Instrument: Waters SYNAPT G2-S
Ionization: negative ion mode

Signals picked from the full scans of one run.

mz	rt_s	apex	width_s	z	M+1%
433.238	434	1.1e3	20	-	-
439.107	434	9.9e2	15	-	-
512.242	434	2.9e2	17	-	-
467.219	439	1.1e3	20	-	-
333.187	439	4.4e2	15	-	-
352.162	439	3.5e2	37	-	-
307.151	439	3.3e2	48	-	-
432.229	439	3.3e2	37	-	-
154.947	439	3.1e2	61	-	-
225.060	443	1.3e3	28	-	-
431.257	443	3.1e2	28	-	-
257.078	443	2.1e2	32	-	-
495.263	447	1.4e3	25	-	-
269.173	447	8.7e2	20	-	-
469.235	447	8.6e2	37	-	-
489.205	447	7.1e2	28	-	-
471.104	447	6.7e2	25	-	-
459.250	447	5.5e2	25	-	-
328.155	447	4.6e2	16	-	-
281.174	447	3.6e2	20	-	-
118.932	447	3.3e2	32	-	-
349.197	447	2.9e2	13	-	-
371.202	447	2.9e2	16	-	-
227.126	451	3.2e2	20	-	-
378.915	451	2.1e2	23	-	-
272.882	451	1.6e2	36	-	-
277.141	455	1.0e3	12	-	-
361.219	455	8.4e2	12	-	-
187.134	455	4.5e2	20	-	-
359.203	455	3.5e2	20	-	-
257.174	459	1.0e3	16	-	-
361.160	459	7.0e2	23	-	-
473.271	459	5.8e2	23	-	-
469.275	459	4.5e2	45	-	-
150.914	459	3.3e2	20	-	-
279.611	467	8.5e2	31	-	-
289.616	467	2.3e2	48	-	-
328.181	471	4.7e2	44	-	-
461.151	471	3.3e2	20	-	-
465.096	471	2.7e2	21	-	-
148.918	471	2.0e2	20	-	-
183.011	475	5.9e2	28	-	-
275.024	475	2.3e2	72	-	-
172.989	475	2.0e2	23	-	-
194.081	479	1.4e3	20	-	-
483.263	479	1.2e3	15	-	-
441.245	479	9.2e2	20	-	-
323.185	479	4.6e2	28	-	-
218.851	479	2.1e2	36	-	-
332.918	479	2.0e2	28	-	-
399.231	479	1.8e2	25	-	-
134.061	479	1.8e2	44	-	-
327.178	483	1.4e3	36	-	-
146.923	483	3.4e2	175	-	-
289.118	487	6.0e2	64	-	-
389.205	487	3.3e2	20	-	-
485.269	490	6.6e2	28	-	-
150.915	490	5.4e2	51	-	-
195.906	490	4.7e2	59	-	-
174.863	490	3.5e2	48	-	-
341.174	490	1.4e2	36	-	-
455.237	495	6.6e2	20	-	-
321.205	495	3.0e2	59	-	-
358.840	495	1.8e2	52	-	-
269.128	495	1.3e2	28	-	-
315.250	499	1.3e3	16	-	-
311.218	499	4.2e2	28	-	-
295.133	499	3.6e2	28	-	-
211.997	499	1.6e2	33	-	-
183.013	503	2.5e2	36	-	-
168.988	503	1.8e2	61	-	-
102.949	507	5.0e2	64	-	-
166.910	507	2.4e2	124	-	-
271.225	511	7.1e2	28	-	-
192.928	511	5.7e2	76	-	-
395.241	511	4.6e2	28	-	-
199.850	511	2.1e2	51	-	-
814.674	511	1.5e2	33	-	-
295.225	515	3.0e2	40	-	-
489.269	518	1.2e3	28	1	35
146.938	518	6.8e2	104	-	-
104.928	518	1.5e2	31	-	-
349.200	523	9.5e2	16	-	-
313.234	523	5.8e2	20	-	-
309.171	523	5.3e2	48	-	-
250.839	523	2.3e2	84	-	-
148.919	523	2.0e2	28	-	-
297.241	526	1.4e3	16	-	-
473.274	526	1.2e3	33	1	31
311.165	526	1.0e3	76	-	-
474.276	526	3.3e2	23	-	-
112.051	526	2.2e2	23	-	-
834.747	526	1.6e2	23	-	-
283.135	535	4.5e2	20	-	-
698.773	535	1.9e2	28	-	-
848.655	535	1.3e2	33	-	-
398.881	539	2.6e2	76	-	-
264.158	543	1.3e3	15	-	-
260.912	543	4.1e2	53	-	-
196.903	551	3.7e2	104	-	-
616.814	551	2.1e2	43	-	-
177.902	555	5.4e2	88	-	-
321.208	555	3.5e2	28	-	-
758.727	555	1.9e2	43	-	-
834.704	555	1.8e2	28	-	-
311.197	559	9.9e2	25	-	-
464.869	559	2.4e2	17	-	-
354.824	559	2.3e2	73	-	-
600.842	559	2.1e2	21	-	-
394.885	563	1.1e3	45	-	-
396.885	563	6.4e2	32	-	-
328.899	563	6.0e2	101	-	-
213.012	563	4.8e2	37	-	-
385.932	563	2.4e2	37	-	-
788.672	563	1.9e2	40	-	-
410.855	568	1.0e3	48	-	-
326.899	568	8.5e2	48	-	-
190.927	568	8.0e2	65	-	-
199.850	568	6.6e2	48	-	-
258.914	568	5.7e2	41	-	-
766.755	568	5.3e2	37	-	-
682.796	568	4.6e2	48	-	-
212.001	568	4.5e2	52	-	-
309.147	568	4.2e2	33	-	-
303.194	568	4.0e2	25	-	-
614.807	568	3.6e2	28	-	-
469.893	568	3.3e2	24	-	-
240.909	568	2.8e2	48	-	-
598.841	568	2.8e2	45	-	-
768.762	568	2.7e2	37	-	-
172.957	568	2.6e2	65	-	-
165.040	568	2.2e2	57	-	-
407.181	571	1.2e3	37	1	27
178.050	571	1.0e3	212	-	-
426.827	571	9.9e2	65	-	-
187.006	571	9.3e2	68	-	-
377.268	571	9.2e2	57	-	-
256.843	571	9.1e2	37	-	-
118.927	571	7.7e2	65	-	-
698.770	571	5.9e2	56	-	-
176.894	571	4.4e2	69	-	-
279.160	571	4.1e2	37	-	-
294.827	571	3.9e2	32	-	-
250.838	571	3.4e2	28	-	-
134.061	571	3.2e2	112	-	-
662.732	571	2.8e2	80	-	-
187.941	571	2.8e2	81	-	-
530.856	571	2.8e2	63	-	-
172.991	571	2.8e2	48	-	-
412.856	571	2.7e2	68	-	-
209.078	571	2.5e2	32	-	-
257.844	571	2.3e2	20	-	-
468.812	571	2.1e2	56	-	-
171.946	571	1.7e2	56	-	-
362.811	571	1.4e2	32	-	-
216.852	575	1.4e3	40	1	15
114.934	575	1.1e3	52	-	-
588.886	575	1.0e3	57	-	-
478.839	575	7.0e2	44	-	-
630.784	575	6.0e2	33	-	-
546.825	575	4.8e2	48	-	-
395.237	575	3.9e2	28	-	-
300.808	575	3.7e2	45	-	-
442.884	575	3.4e2	33	-	-
710.729	575	3.1e2	37	-	-
368.794	575	2.2e2	48	-	-
379.265	575	1.7e2	37	-	-
206.897	579	1.3e3	65	-	-
494.812	579	7.1e2	32	1	34
730.715	579	6.3e2	20	-	-
714.742	579	5.9e2	69	-	-
500.830	579	5.4e2	28	-	-
578.772	579	5.4e2	56	-	-
307.820	579	4.6e2	28	-	-
195.904	579	4.3e2	80	-	-
100.925	579	3.8e2	149	-	-
254.904	579	3.6e2	28	-	-
756.726	579	3.0e2	20	-	-
724.859	579	2.8e2	119	-	-
824.717	579	2.6e2	33	-	-
822.697	579	2.6e2	32	-	-
272.818	579	2.4e2	43	-	-
222.839	583	9.5e2	61	-	-
510.785	583	7.8e2	52	-	-
562.799	583	7.2e2	48	-	-
798.701	583	6.1e2	40	-	-
782.725	583	5.0e2	37	-	-
834.742	583	4.7e2	40	-	-
321.205	583	4.6e2	23	-	-
154.947	583	4.6e2	50	-	-
662.816	583	4.5e2	40	-	-
510.872	583	3.6e2	88	-	-
614.816	583	3.5e2	43	-	-
187.097	583	3.1e2	154	-	-
236.841	583	2.9e2	37	-	-
704.713	583	2.8e2	40	-	-
596.827	583	2.8e2	109	-	-
444.886	583	2.4e2	45	-	-
646.843	583	2.2e2	21	-	-
432.771	583	2.0e2	28	-	-
